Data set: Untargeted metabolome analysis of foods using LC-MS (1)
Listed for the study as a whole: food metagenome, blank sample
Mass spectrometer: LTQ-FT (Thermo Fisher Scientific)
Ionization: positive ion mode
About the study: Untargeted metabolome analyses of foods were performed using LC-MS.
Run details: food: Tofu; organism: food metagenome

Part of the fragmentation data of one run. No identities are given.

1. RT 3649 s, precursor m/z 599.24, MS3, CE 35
174.0516 = 102 / 227.0632 = 167 / 241.1682 = 159 / 261.1920 = 314 / 269.1864 = 608 /
283.1743 = 984 / 285.1617 = 373 / 287.1761 = 1118 / 313.1873 = 2413 / 365.2417 = 210 /
414.2598 = 176 / 440.2491 = 457 / 442.2262 = 116 / 458.2310 = 6489 / 459.1949 = 1418 /
460.2707 = 604 / 555.3875 = 773 / 557.3496 = 741 / 563.3902 = 112 / 581.3272 = 9999

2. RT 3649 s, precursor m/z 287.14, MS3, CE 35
121.8613 = 5082 / 147.9874 = 9999 / 165.9586 = 2627 / 191.9903 = 1629 / 225.0516 = 835 /
227.1184 = 7582 / 241.2085 = 836 / 269.3091 = 5478

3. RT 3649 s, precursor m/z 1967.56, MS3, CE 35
971.8155 = 146 / 1388.8977 = 136 / 1758.6536 = 130 / 1785.4556 = 148 / 1791.6350 = 151 /
1842.9900 = 105 / 1845.2175 = 196 / 1864.8557 = 419 / 1892.2214 = 9999 / 1897.7415 = 541 /
1899.2312 = 211 / 1908.4795 = 259 / 1912.4478 = 614 / 1919.7527 = 106 / 1922.6528 = 870 /
1924.6575 = 712 / 1929.3005 = 230 / 1936.6687 = 137 / 1940.3054 = 630 / 1941.3206 = 1600 /
1945.0681 = 105 / 1956.2844 = 399 / 1956.9070 = 257 / 1958.5132 = 169 / 1959.4968 = 680 /
1961.3699 = 1505 / 1962.3679 = 290 / 1964.4158 = 452

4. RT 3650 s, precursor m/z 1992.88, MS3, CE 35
1675.9497 = 142 / 1860.4504 = 232 / 1861.4248 = 301 / 1874.3496 = 620 / 1875.8762 = 264 /
1881.8887 = 365 / 1887.5425 = 723 / 1890.7053 = 241 / 1909.5520 = 171 / 1910.4856 = 189 /
1923.1196 = 539 / 1938.1990 = 197 / 1941.2034 = 220 / 1949.8669 = 310 / 1951.2695 = 244 /
1954.4919 = 509 / 1955.6394 = 1304 / 1958.8386 = 535 / 1967.4587 = 349 / 1972.5049 = 245 /
1973.3630 = 9999 / 1974.3149 = 8774 / 1976.8115 = 438 / 1979.4053 = 449 / 1980.1726 = 151 /
1983.1975 = 187 / 1984.7302 = 4323 / 1986.5425 = 249

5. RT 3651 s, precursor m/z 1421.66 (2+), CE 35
877.9051 = 335 / 1190.1997 = 441 / 1290.0088 = 746 / 1699.2113 = 474 / 1726.3773 = 344 /
1735.9393 = 322 / 1813.9935 = 277 / 1833.0702 = 763 / 1889.7057 = 581 / 1920.0812 = 330 /
1923.6033 = 1299 / 1930.0873 = 1564 / 1938.5363 = 427 / 1941.4222 = 9223 / 1950.7029 = 282 /
1958.7019 = 456 / 1961.5500 = 947 / 1967.2058 = 456 / 1972.8572 = 820 / 1974.6288 = 405 /
1975.6344 = 1892 / 1979.1420 = 9999 / 1981.0524 = 774 / 1983.8263 = 1339 / 1987.0953 = 387 /
1992.9772 = 337 / 1994.4401 = 727 / 1995.4481 = 269

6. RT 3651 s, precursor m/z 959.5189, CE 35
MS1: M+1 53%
454.0411 = 3942 / 486.1949 = 5556 / 488.2869 = 8661 / 503.2863 = 2842 / 568.3912 = 1691 /
604.9357 = 2842 / 657.8315 = 2057 / 729.1430 = 5507 / 813.2285 = 3877 / 881.1732 = 1034 /
900.4760 = 9999 / 957.1538 = 6279

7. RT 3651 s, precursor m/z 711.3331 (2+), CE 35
469.0849 = 3337 / 631.2374 = 9999 / 786.4000 = 7655 / 1287.5260 = 3261

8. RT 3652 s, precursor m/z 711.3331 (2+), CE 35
231.8861 = 1205 / 247.2056 = 3664 / 365.4639 = 7821 / 376.2081 = 1100 / 437.6893 = 3254 /
512.8005 = 3554 / 563.5657 = 1127 / 591.1873 = 1105 / 613.5211 = 2829 / 664.7367 = 1128 /
675.5380 = 5727 / 681.2238 = 5009 / 693.6015 = 1728 / 857.5958 = 9999 / 989.3808 = 3967 /
1014.6038 = 1686 / 1021.6071 = 7548 / 1096.5596 = 1597

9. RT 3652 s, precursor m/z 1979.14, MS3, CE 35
1743.4309 = 3168 / 1766.3779 = 1462 / 1773.6704 = 820 / 1848.4685 = 632 / 1857.3472 = 2107 /
1861.2073 = 542 / 1862.6868 = 849 / 1877.0989 = 591 / 1881.8867 = 2202 / 1884.7324 = 1130 /
1899.4951 = 2916 / 1900.6902 = 3124 / 1901.5564 = 4945 / 1904.7949 = 9648 / 1912.1445 = 4214 /
1918.4771 = 1023 / 1921.8164 = 3108 / 1924.1013 = 4141 / 1927.3547 = 1498 / 1929.4807 = 859 /
1931.7710 = 744 / 1934.0815 = 3347 / 1940.0630 = 6194 / 1942.5342 = 9999 / 1959.5715 = 1685 /
1967.1531 = 1046 / 1968.8577 = 572 / 1969.7878 = 1653

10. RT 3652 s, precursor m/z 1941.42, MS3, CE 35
1783.4150 = 171 / 1818.1367 = 142 / 1839.5222 = 521 / 1841.5701 = 141 / 1850.7961 = 256 /
1852.9622 = 268 / 1876.2356 = 114 / 1882.2935 = 317 / 1887.2585 = 133 / 1898.5046 = 150 /
1902.0295 = 125 / 1904.5920 = 179 / 1912.9207 = 165 / 1916.4563 = 884 / 1922.1350 = 186 /
1930.8530 = 145 / 1935.1831 = 679 / 1937.2039 = 142 / 1938.5332 = 9999

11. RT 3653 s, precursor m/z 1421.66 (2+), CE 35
1090.2705 = 805 / 1190.1284 = 2168 / 1290.0002 = 1741 / 1762.7366 = 626 / 1805.1467 = 763 /
1863.2268 = 4765 / 1917.7992 = 1188 / 1920.2410 = 4023 / 1930.4690 = 1078 / 1931.3363 = 933 /
1932.0646 = 3320 / 1937.0582 = 9999 / 1938.4211 = 1363 / 1944.5618 = 839 / 1954.7220 = 1666 /
1957.1897 = 5683 / 1961.7179 = 3154 / 1964.3474 = 1343 / 1968.8817 = 7143 / 1972.2101 = 7353 /
1977.1656 = 655 / 1980.6434 = 1931 / 1982.5720 = 675 / 1984.9744 = 875 / 1991.0297 = 1186 /
1992.4205 = 808 / 1994.5193 = 2418 / 1997.0873 = 9218

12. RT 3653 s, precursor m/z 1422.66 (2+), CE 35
1070.0359 = 423 / 1795.4005 = 1052 / 1826.2985 = 1203 / 1843.0082 = 9013 / 1852.5417 = 760 /
1876.8204 = 446 / 1882.0930 = 3391 / 1895.8898 = 1505 / 1903.4279 = 933 / 1910.5398 = 656 /
1911.6334 = 598 / 1913.3528 = 2160 / 1941.1639 = 497 / 1942.8375 = 4008 / 1953.2863 = 437 /
1961.9808 = 572 / 1963.0668 = 1416 / 1967.1805 = 7006 / 1968.9919 = 2568 / 1971.1223 = 776 /
1972.5087 = 8705 / 1977.4495 = 1243 / 1979.7581 = 9999 / 1980.9539 = 3781 / 1982.9850 = 2167 /
1985.6754 = 2524 / 1990.1049 = 436 / 1997.8571 = 620

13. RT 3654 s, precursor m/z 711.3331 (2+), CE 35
346.3306 = 2863 / 487.6274 = 2312 / 497.2681 = 9140 / 543.3342 = 2724 / 613.5306 = 1158 /
665.5380 = 4257 / 675.5966 = 4992 / 693.4791 = 9999 / 902.3691 = 2439 / 1036.3821 = 2673 /
1113.0490 = 4260 / 1387.8545 = 2448

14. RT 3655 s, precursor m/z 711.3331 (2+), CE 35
372.8810 = 3559 / 393.2916 = 2832 / 525.7343 = 9999 / 530.7350 = 1100 / 560.5126 = 3047 /
675.3163 = 2453 / 680.2031 = 1782 / 690.9623 = 4292 / 693.2885 = 5546 / 774.5905 = 3493 /
786.6214 = 1204 / 1244.8739 = 1988 / 1322.4558 = 1886 / 1383.9324 = 2358

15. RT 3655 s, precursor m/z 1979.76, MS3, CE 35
1795.3843 = 768 / 1816.4189 = 362 / 1828.2048 = 425 / 1833.6819 = 383 / 1844.1274 = 299 /
1846.0933 = 409 / 1861.5750 = 473 / 1871.0447 = 269 / 1878.2751 = 467 / 1887.1782 = 281 /
1901.5640 = 375 / 1902.6355 = 961 / 1912.0310 = 4050 / 1918.1392 = 296 / 1924.4675 = 1147 /
1926.5071 = 1191 / 1932.4453 = 760 / 1943.4453 = 662 / 1945.2134 = 2414 / 1946.8662 = 208 /
1953.3813 = 699 / 1954.7576 = 641 / 1959.6792 = 2401 / 1961.0815 = 9999 / 1962.9104 = 550 /
1968.0305 = 544 / 1974.7834 = 2158 / 1977.3567 = 315

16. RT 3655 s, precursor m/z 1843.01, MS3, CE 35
924.2681 = 1064 / 1001.2127 = 3247 / 1493.9501 = 1510 / 1640.2211 = 5209 / 1677.9857 = 1376 /
1725.9111 = 2270 / 1733.7629 = 2693 / 1738.4622 = 2629 / 1759.9984 = 840 / 1761.4554 = 1173 /
1764.1259 = 1730 / 1766.2743 = 1179 / 1804.0824 = 2412 / 1807.1671 = 1849 / 1813.9117 = 1512 /
1816.5308 = 1684 / 1818.6167 = 5615 / 1821.9811 = 1063 / 1826.2734 = 3081 / 1827.5054 = 9999 /
1829.2445 = 4414

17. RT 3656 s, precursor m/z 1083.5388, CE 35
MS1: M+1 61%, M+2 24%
521.2366 = 9999 / 1017.4050 = 3303 / 1047.8054 = 9228

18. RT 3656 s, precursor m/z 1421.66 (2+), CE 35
1290.2014 = 130 / 1866.2806 = 138 / 1909.5800 = 155 / 1917.3518 = 202 / 1920.7828 = 148 /
1924.9861 = 133 / 1933.4005 = 483 / 1946.1913 = 3930 / 1947.4257 = 2780 / 1956.8855 = 191 /
1968.7322 = 1241 / 1974.7416 = 276 / 1982.3518 = 9999 / 1985.8829 = 2856 / 1990.4105 = 929 /
1992.2327 = 109 / 1997.1552 = 274 / 1999.1945 = 132

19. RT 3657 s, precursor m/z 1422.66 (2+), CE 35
1189.9905 = 820 / 1190.9922 = 497 / 1290.0828 = 525 / 1616.2695 = 327 / 1782.8336 = 330 /
1836.6682 = 383 / 1877.8899 = 1262 / 1886.6542 = 583 / 1906.4791 = 568 / 1907.1271 = 336 /
1910.7240 = 5615 / 1911.5292 = 391 / 1920.9435 = 484 / 1927.3964 = 9999 / 1955.6178 = 688 /
1956.8346 = 536 / 1957.9838 = 346 / 1963.4486 = 5429 / 1965.2865 = 591 / 1966.3269 = 1424 /
1968.5104 = 899 / 1969.9144 = 806 / 1975.2932 = 3930 / 1977.9777 = 558 / 1978.6282 = 476 /
1980.2755 = 1896 / 1993.5770 = 1452 / 1999.4382 = 1382

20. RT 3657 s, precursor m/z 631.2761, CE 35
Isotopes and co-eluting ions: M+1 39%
599.2696 = 9999

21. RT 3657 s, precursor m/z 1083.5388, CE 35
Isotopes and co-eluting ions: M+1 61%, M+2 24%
381.4685 = 3842 / 639.1827 = 3925 / 674.0734 = 2717 / 835.8834 = 9999 / 877.4948 = 1609 /
1040.8215 = 5224

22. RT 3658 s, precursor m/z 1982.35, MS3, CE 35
1467.3547 = 604 / 1783.3035 = 730 / 1814.0342 = 1551 / 1845.4729 = 1291 / 1855.8198 = 747 /
1861.4839 = 4154 / 1874.4814 = 488 / 1880.3955 = 659 / 1887.9219 = 9999 / 1888.8772 = 832 /
1891.6606 = 1438 / 1899.6787 = 472 / 1902.7205 = 830 / 1909.8435 = 728 / 1912.2742 = 1597 /
1922.9397 = 5268 / 1924.3394 = 1587 / 1928.4023 = 636 / 1929.6379 = 692 / 1946.9934 = 2972 /
1956.4709 = 994 / 1961.5906 = 1629 / 1966.1169 = 1269 / 1967.5471 = 3322 / 1972.3264 = 2765 /
1973.1501 = 1190 / 1975.8157 = 2150 / 1979.8591 = 6278

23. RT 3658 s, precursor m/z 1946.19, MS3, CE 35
816.0504 = 271 / 1059.4600 = 215 / 1638.8865 = 4797 / 1774.5371 = 188 / 1810.2988 = 1688 /
1815.3574 = 461 / 1846.1743 = 242 / 1855.2439 = 357 / 1865.9507 = 405 / 1881.4102 = 315 /
1888.4866 = 202 / 1889.2756 = 655 / 1891.7561 = 411 / 1893.4626 = 375 / 1898.9209 = 772 /
1900.8855 = 1313 / 1911.8738 = 146 / 1912.9414 = 9096 / 1914.2549 = 312 / 1919.5520 = 257 /
1927.4294 = 405 / 1929.9968 = 9999 / 1936.1379 = 655 / 1938.3816 = 3596 / 1938.9978 = 3615 /
1940.1619 = 376 / 1942.3223 = 119 / 1943.7542 = 635

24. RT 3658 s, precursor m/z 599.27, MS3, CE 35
227.2332 = 202 / 241.2051 = 177 / 261.2103 = 243 / 269.1868 = 669 / 283.1205 = 746 /
285.1909 = 303 / 287.1303 = 829 / 313.1606 = 2746 / 365.2565 = 176 / 440.2605 = 375 /
446.3199 = 191 / 458.2087 = 5590 / 459.2352 = 1492 / 460.2942 = 376 / 464.3476 = 109 /
555.3512 = 569 / 557.3009 = 927 / 563.4321 = 235 / 581.3094 = 9999

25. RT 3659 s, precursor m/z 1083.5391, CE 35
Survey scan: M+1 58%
787.5189 = 2607 / 921.4935 = 6010 / 945.0724 = 6010 / 997.4080 = 9999 / 1039.9841 = 6425

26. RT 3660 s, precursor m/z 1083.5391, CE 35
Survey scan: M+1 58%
763.4582 = 2671 / 1022.6675 = 3872 / 1040.2482 = 8490 / 1053.6744 = 2583 / 1062.4358 = 9999

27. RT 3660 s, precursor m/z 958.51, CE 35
424.4202 = 3606 / 456.4319 = 9999 / 632.1005 = 4494 / 839.7357 = 1164 / 899.9732 = 3171

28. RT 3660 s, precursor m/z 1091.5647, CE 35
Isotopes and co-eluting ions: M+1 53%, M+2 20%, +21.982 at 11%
464.5064 = 1712 / 526.0283 = 3752 / 530.7856 = 1836 / 657.3214 = 3437 / 662.9274 = 1903 /
1055.3562 = 9999 / 1088.8562 = 3725

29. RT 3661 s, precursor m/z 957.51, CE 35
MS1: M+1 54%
419.4088 = 3454 / 437.7275 = 5200 / 630.8931 = 5517 / 742.1302 = 2673 / 855.0161 = 3598 /
915.4776 = 3003 / 929.4534 = 6552 / 947.0786 = 9999

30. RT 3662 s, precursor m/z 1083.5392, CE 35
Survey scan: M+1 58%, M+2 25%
609.3145 = 3903 / 707.0942 = 9999 / 1039.9656 = 7211 / 1065.0298 = 5151

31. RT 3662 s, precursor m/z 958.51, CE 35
279.9384 = 889 / 366.3582 = 1238 / 485.4910 = 849 / 752.2479 = 911 / 778.0962 = 730 /
793.3146 = 842 / 850.3737 = 742 / 899.5295 = 1904 / 927.7026 = 9999 / 942.9938 = 4292

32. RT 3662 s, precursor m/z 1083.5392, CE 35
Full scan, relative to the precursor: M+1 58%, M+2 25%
342.0237 = 2086 / 430.7000 = 4587 / 752.0311 = 1886 / 1015.4685 = 9999 / 1040.4600 = 7792 /
1048.5520 = 4216 / 1066.1360 = 6591

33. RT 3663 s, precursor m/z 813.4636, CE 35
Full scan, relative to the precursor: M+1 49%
269.1140 = 166 / 338.8199 = 236 / 350.9456 = 180 / 365.1734 = 145 / 381.3904 = 689 /
399.3032 = 251 / 403.4384 = 150 / 421.3071 = 2027 / 422.0413 = 188 / 439.3140 = 5209 /
457.2468 = 6816 / 561.4876 = 194 / 579.3356 = 622 / 582.9995 = 139 / 597.2901 = 3415 /
613.4752 = 110 / 615.2434 = 9999 / 632.5651 = 177 / 633.1962 = 1426 / 650.7505 = 462

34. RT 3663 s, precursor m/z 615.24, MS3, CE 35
214.7928 = 377 / 263.3817 = 262 / 273.1119 = 530 / 280.2189 = 341 / 331.5148 = 239 /
351.3676 = 2549 / 365.0679 = 1565 / 379.1027 = 552 / 391.7299 = 364 / 405.1288 = 538 /
408.0604 = 933 / 421.4821 = 1098 / 427.3965 = 1994 / 439.4360 = 4445 / 485.7255 = 325 /
579.2424 = 2536 / 597.4595 = 9999

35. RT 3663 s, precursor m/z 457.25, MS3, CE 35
175.1954 = 878 / 195.3454 = 828 / 203.1276 = 1103 / 283.2198 = 549 / 329.5322 = 673 /
355.5359 = 1043 / 393.6997 = 1437 / 409.3526 = 818 / 411.4039 = 3147 / 421.4424 = 9999 /
439.3561 = 8832

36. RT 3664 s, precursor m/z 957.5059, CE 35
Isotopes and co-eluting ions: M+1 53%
295.3939 = 8974 / 608.9951 = 4509 / 812.1447 = 9999 / 899.6900 = 6576

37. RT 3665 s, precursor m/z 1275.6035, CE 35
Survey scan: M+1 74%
638.4553 = 8173 / 857.6897 = 8178 / 989.9266 = 9999

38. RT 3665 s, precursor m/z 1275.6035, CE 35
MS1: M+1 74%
615.4467 = 9999 / 755.4822 = 6240 / 1123.1948 = 9071

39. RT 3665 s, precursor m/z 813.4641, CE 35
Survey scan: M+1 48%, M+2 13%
284.1639 = 323 / 302.7255 = 232 / 307.3551 = 292 / 313.7173 = 637 / 351.2057 = 568 /
380.2745 = 260 / 381.4118 = 325 / 383.3333 = 491 / 421.3806 = 2876 / 439.3907 = 8158 /
440.4336 = 2771 / 457.1914 = 9052 / 458.3601 = 6347 / 561.2957 = 598 / 569.2238 = 286 /
579.4832 = 2018 / 597.3488 = 3354 / 598.5010 = 3745 / 599.7247 = 400 / 614.7708 = 1094 /
615.3881 = 9999 / 616.4365 = 9774 / 632.6331 = 1764 / 633.8349 = 898 / 634.4745 = 817 /
650.3065 = 417 / 652.2363 = 287 / 722.0468 = 300

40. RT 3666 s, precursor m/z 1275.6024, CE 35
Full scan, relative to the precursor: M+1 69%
366.2661 = 1268 / 550.6993 = 2153 / 628.7335 = 5825 / 1198.9292 = 9999

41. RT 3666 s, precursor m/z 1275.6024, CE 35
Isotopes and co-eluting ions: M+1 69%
444.0240 = 2231 / 485.0961 = 5634 / 621.0575 = 2746 / 669.8750 = 9999 / 950.0238 = 2231 /
987.8186 = 3310 / 1258.8099 = 3801

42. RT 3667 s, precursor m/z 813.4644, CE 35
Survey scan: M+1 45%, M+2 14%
299.3625 = 363 / 362.4350 = 170 / 364.2195 = 181 / 365.1923 = 358 / 399.3475 = 283 /
403.4805 = 430 / 409.7192 = 206 / 421.2720 = 2379 / 422.3566 = 503 / 439.2727 = 5151 /
440.3568 = 820 / 441.3386 = 217 / 457.2951 = 6171 / 458.3868 = 3051 / 475.2883 = 188 /
557.5566 = 188 / 579.5507 = 453 / 580.3746 = 359 / 597.3971 = 2077 / 598.3961 = 1177 /
615.3395 = 9999 / 616.2658 = 3908 / 632.6921 = 888 / 633.4152 = 1031 / 634.2808 = 527 /
651.1186 = 748 / 652.1910 = 278 / 796.1633 = 219

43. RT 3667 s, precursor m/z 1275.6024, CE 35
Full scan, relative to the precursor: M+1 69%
348.3982 = 8095 / 362.0155 = 6337 / 1011.0001 = 9999 / 1031.8424 = 4238 / 1155.3438 = 6542 /
1168.4779 = 9628 / 1208.6805 = 5971

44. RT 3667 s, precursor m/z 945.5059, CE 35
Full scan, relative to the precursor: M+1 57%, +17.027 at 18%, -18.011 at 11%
392.4454 = 8529 / 597.4009 = 6933 / 604.0999 = 4941 / 651.3658 = 6742 / 786.8519 = 7299 /
813.2371 = 9999 / 826.6324 = 3322 / 846.3812 = 3596 / 927.7874 = 7406

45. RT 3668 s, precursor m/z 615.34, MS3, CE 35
219.0783 = 2336 / 236.9003 = 3005 / 251.1883 = 3549 / 263.1967 = 2082 / 278.0232 = 2964 /
283.3506 = 867 / 301.4492 = 1831 / 311.1880 = 1705 / 313.2538 = 2900 / 323.0787 = 2267 /
329.4672 = 3271 / 365.3119 = 3813 / 419.3714 = 4223 / 421.0937 = 7319 / 439.6105 = 4511 /
455.2208 = 625 / 457.3362 = 4875 / 459.5496 = 696 / 479.4441 = 1455 / 505.7153 = 1031 /
561.3134 = 1158 / 574.1677 = 1539 / 579.5336 = 3623 / 597.5121 = 9999

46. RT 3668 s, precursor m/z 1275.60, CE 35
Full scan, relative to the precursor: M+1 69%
996.4219 = 9999

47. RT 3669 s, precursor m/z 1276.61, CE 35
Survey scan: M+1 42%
892.6244 = 9999 / 1123.6055 = 4628

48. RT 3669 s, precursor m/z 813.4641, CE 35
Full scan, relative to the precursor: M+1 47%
291.1769 = 428 / 364.3386 = 251 / 369.2964 = 807 / 379.3997 = 485 / 382.4647 = 876 /
400.1672 = 257 / 403.2933 = 526 / 404.3276 = 344 / 421.3273 = 2834 / 439.3401 = 5375 /
440.3051 = 3061 / 457.2108 = 8754 / 458.1799 = 5317 / 475.2289 = 670 / 476.1100 = 391 /
555.7355 = 293 / 579.9199 = 2125 / 580.6893 = 328 / 597.3527 = 2180 / 598.3781 = 1382 /
615.2969 = 9999 / 616.2690 = 7787 / 633.0208 = 3078 / 634.0568 = 1245 / 637.7350 = 263 /
651.7095 = 236 / 673.1993 = 459 / 795.8625 = 797

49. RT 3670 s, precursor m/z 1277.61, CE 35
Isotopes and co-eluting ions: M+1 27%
427.1226 = 8739 / 578.5647 = 5297 / 1259.6029 = 9999

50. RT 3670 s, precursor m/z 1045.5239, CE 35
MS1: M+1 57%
342.1589 = 6611 / 653.4885 = 9999 / 707.6852 = 8588 / 1009.2036 = 8876

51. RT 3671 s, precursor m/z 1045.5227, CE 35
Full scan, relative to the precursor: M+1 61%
420.2180 = 1344 / 681.8455 = 3818 / 844.4982 = 1194 / 984.8989 = 9999 / 1001.5814 = 5112
